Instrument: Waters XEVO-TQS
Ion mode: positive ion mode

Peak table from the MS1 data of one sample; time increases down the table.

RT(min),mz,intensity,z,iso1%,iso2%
8.38,624.702,7.5e7,-,-,-
8.38,655.168,6.2e7,-,-,-
8.38,646.272,5.8e7,-,-,-
8.38,654.144,5.7e7,-,-,-
8.38,646.400,5.2e7,-,-,-
8.38,658.369,4.7e7,-,-,-
8.38,804.428,4.6e7,-,-,-
8.38,658.753,4.4e7,-,-,-
8.38,625.790,4.1e7,-,-,-
8.38,626.110,3.9e7,-,-,-
8.41,654.208,8.0e7,-,-,-
8.41,624.830,8.0e7,-,-,-
8.41,624.574,6.6e7,-,-,-
8.41,624.510,5.9e7,-,-,-
8.41,655.297,5.6e7,-,-,-
8.41,655.360,5.4e7,-,-,-
8.41,625.662,4.3e7,-,-,-
8.41,658.817,4.3e7,-,-,-
8.45,624.958,8.9e7,-,-,-
8.45,625.726,4.3e7,-,-,-
8.48,658.689,4.3e7,-,-,-
8.51,699.972,1.3e8,-,-,-
8.51,700.164,1.3e8,-,-,-
8.51,700.100,1.3e8,-,-,-
8.51,788.107,1.3e8,-,-,-
8.51,788.043,1.3e8,-,-,-
8.51,788.171,1.3e8,-,-,-
8.51,744.072,1.3e8,-,-,-
8.51,788.235,1.3e8,-,-,-
8.51,655.937,1.3e8,-,-,-
8.51,700.292,1.3e8,-,-,-
8.51,699.908,1.3e8,-,-,-
8.51,744.008,1.3e8,-,-,-
8.51,656.961,1.3e8,-,-,-
8.51,744.200,1.3e8,-,-,-
8.51,787.979,1.3e8,-,-,-
8.51,744.264,1.3e8,-,-,-
8.51,787.915,1.3e8,-,-,-
8.51,744.136,1.3e8,-,-,-
8.51,743.944,1.2e8,-,-,-
8.51,744.328,1.2e8,-,-,-
8.51,699.844,1.2e8,-,-,-
8.51,743.880,1.2e8,-,-,-
8.51,699.780,1.1e8,-,-,-
8.51,657.025,1.1e8,-,-,-
8.51,657.089,1.1e8,-,-,-
8.51,743.816,1.0e8,-,-,-
8.51,657.153,9.7e7,-,-,-
8.51,657.217,8.9e7,-,-,-
8.51,657.281,8.8e7,-,-,-
8.51,657.345,7.8e7,-,-,-
8.51,655.616,7.3e7,-,-,-
8.51,657.473,6.8e7,-,-,-
8.51,657.537,6.2e7,-,-,-
8.51,657.665,5.9e7,-,-,-
8.51,657.601,5.5e7,-,-,-
8.51,655.552,5.5e7,-,-,-
8.51,657.793,5.4e7,-,-,-
8.51,658.241,5.3e7,-,-,-
8.51,658.433,5.1e7,-,-,-
8.51,658.497,5.0e7,-,-,-
8.51,658.561,4.6e7,-,-,-
8.51,658.625,4.5e7,-,-,-
8.55,656.000,1.3e8,-,-,-
8.55,655.873,1.3e8,-,-,-
8.55,655.745,1.3e8,-,-,-
8.55,655.808,1.2e8,-,-,-
8.55,612.221,1.1e8,-,-,-
8.55,612.029,1.1e8,-,-,-
8.55,611.965,1.1e8,-,-,-
8.55,612.093,1.1e8,-,-,-
8.55,612.157,1.1e8,-,-,-
8.55,655.681,1.0e8,-,-,-
8.55,611.901,1.0e8,-,-,-
8.55,611.837,9.6e7,-,-,-
8.55,612.285,9.3e7,-,-,-
8.55,611.773,8.8e7,-,-,-
8.55,657.409,7.8e7,-,-,-
8.55,657.729,5.9e7,-,-,-
8.55,655.489,5.5e7,-,-,-
8.55,657.857,5.5e7,-,-,-
8.55,657.921,5.4e7,-,-,-
8.55,658.177,5.4e7,-,-,-
8.55,657.985,5.3e7,-,-,-
8.55,658.049,5.2e7,-,-,-
8.55,658.305,4.9e7,-,-,-
8.55,658.113,4.8e7,-,-,-
8.55,683.907,4.2e7,-,-,-
8.62,610.045,1.3e8,-,-,-
8.62,610.109,1.3e8,-,-,-
8.62,610.237,1.1e8,-,-,-
8.62,363.113,9.5e7,-,-,-
8.62,610.429,8.2e7,-,-,-
8.62,610.621,6.5e7,-,-,-
8.62,610.493,6.3e7,-,-,-
8.65,609.597,1.3e8,-,-,-
8.65,609.789,1.3e8,-,-,-
8.65,609.725,1.3e8,-,-,-
8.65,609.853,1.3e8,-,-,-
8.65,609.917,1.3e8,-,-,-
8.65,609.981,1.3e8,-,-,-
8.65,610.173,1.2e8,-,-,-
8.65,610.301,9.9e7,-,-,-
8.65,610.365,8.8e7,-,-,-
8.65,625.086,7.8e7,-,-,-
8.65,363.177,7.3e7,-,-,-
8.65,625.278,6.3e7,-,-,-
8.65,610.557,6.0e7,-,-,-
8.65,145.624,5.6e7,-,-,-
8.65,610.685,5.0e7,-,-,-
8.65,849.040,5.0e7,-,-,-
8.65,610.749,4.9e7,-,-,-
8.65,625.470,4.5e7,-,-,-
8.68,609.661,1.3e8,-,-,-
8.68,608.509,1.3e8,-,-,-
8.68,608.445,9.4e7,-,-,-
8.68,624.766,8.4e7,-,-,-
8.68,624.638,7.6e7,-,-,-
8.68,625.150,7.3e7,-,-,-
8.72,625.022,7.6e7,-,-,-
8.72,145.880,6.4e7,-,-,-
8.75,145.368,9.2e7,-,-,-
8.75,624.894,8.2e7,-,-,-
8.75,146.264,8.0e7,-,-,-
8.75,625.214,7.3e7,-,-,-
8.75,145.496,5.3e7,-,-,-
8.75,761.225,4.9e7,-,-,-
8.79,760.841,6.9e7,-,-,-
8.79,760.905,6.2e7,-,-,-
8.85,144.280,1.3e8,-,-,-
8.89,549.944,1.3e8,-,-,-
8.89,550.008,1.3e8,-,-,-
8.89,147.288,1.2e8,-,-,-
8.89,550.136,1.2e8,-,-,-
8.89,550.200,1.2e8,-,-,-
8.89,606.461,9.2e7,-,-,-
8.89,606.525,8.9e7,-,-,-
9.02,757.257,1.3e8,-,-,-
9.02,830.286,1.3e8,-,-,-
9.02,829.902,1.3e8,-,-,-
9.02,830.350,1.3e8,-,-,-
9.02,829.838,1.3e8,-,-,-
9.02,803.660,1.3e8,-,-,-
9.02,829.774,1.2e8,-,-,-
9.02,757.385,1.2e8,-,-,-
9.02,830.414,1.2e8,-,-,-
9.02,829.710,1.1e8,-,-,-
9.02,803.596,1.0e8,-,-,-
9.02,830.479,9.4e7,-,-,-
9.06,803.724,1.3e8,-,-,-
9.06,804.428,1.3e8,-,-,-
9.06,755.656,1.3e8,-,-,-
9.06,757.513,1.3e8,-,-,-
9.06,804.492,1.3e8,-,-,-
9.06,804.556,1.3e8,-,-,-
9.06,804.812,1.2e8,-,-,-
9.06,804.620,1.2e8,-,-,-
9.06,804.876,1.2e8,-,-,-
9.06,804.684,1.2e8,-,-,-
9.06,804.748,1.2e8,-,-,-
9.06,757.449,1.2e8,-,-,-
9.06,804.940,1.2e8,-,-,-
9.06,805.004,1.1e8,-,-,-
9.06,832.783,1.1e8,-,-,-
9.06,833.103,1.1e8,-,-,-
9.06,805.132,1.1e8,-,-,-
9.06,805.068,1.0e8,-,-,-
9.06,805.196,9.7e7,-,-,-
9.06,831.631,9.2e7,-,-,-
9.06,805.260,9.2e7,-,-,-
9.06,805.324,8.8e7,-,-,-
9.09,805.516,1.3e8,-,-,-
9.09,832.527,1.1e8,-,-,-
9.09,833.039,1.1e8,-,-,-
9.09,832.975,1.1e8,-,-,-
9.09,732.231,1.1e8,-,-,-
9.09,833.231,1.0e8,-,-,-
9.09,805.453,9.7e7,-,-,-
9.13,809.357,1.3e8,-,-,-
9.13,785.355,1.3e8,-,-,-
9.13,809.421,1.3e8,-,-,-
9.13,785.419,1.3e8,-,-,-
9.13,809.485,1.1e8,-,-,-
9.13,785.483,1.1e8,-,-,-
9.13,785.547,1.1e8,-,-,-
9.13,809.549,1.0e8,-,-,-
9.13,820.046,7.4e7,-,-,-
9.13,819.918,7.3e7,-,-,-
9.16,831.759,1.3e8,-,-,-
9.16,833.743,1.3e8,-,-,-
9.16,834.511,1.3e8,-,-,-
9.16,832.463,1.3e8,-,-,-
9.16,834.959,1.3e8,-,-,-
9.16,809.677,1.3e8,-,-,-
9.16,835.023,1.2e8,-,-,-
9.16,834.895,1.2e8,-,-,-
9.16,835.087,1.2e8,-,-,-
9.16,831.695,1.2e8,-,-,-
9.16,835.151,1.2e8,-,-,-
9.16,833.679,1.2e8,-,-,-
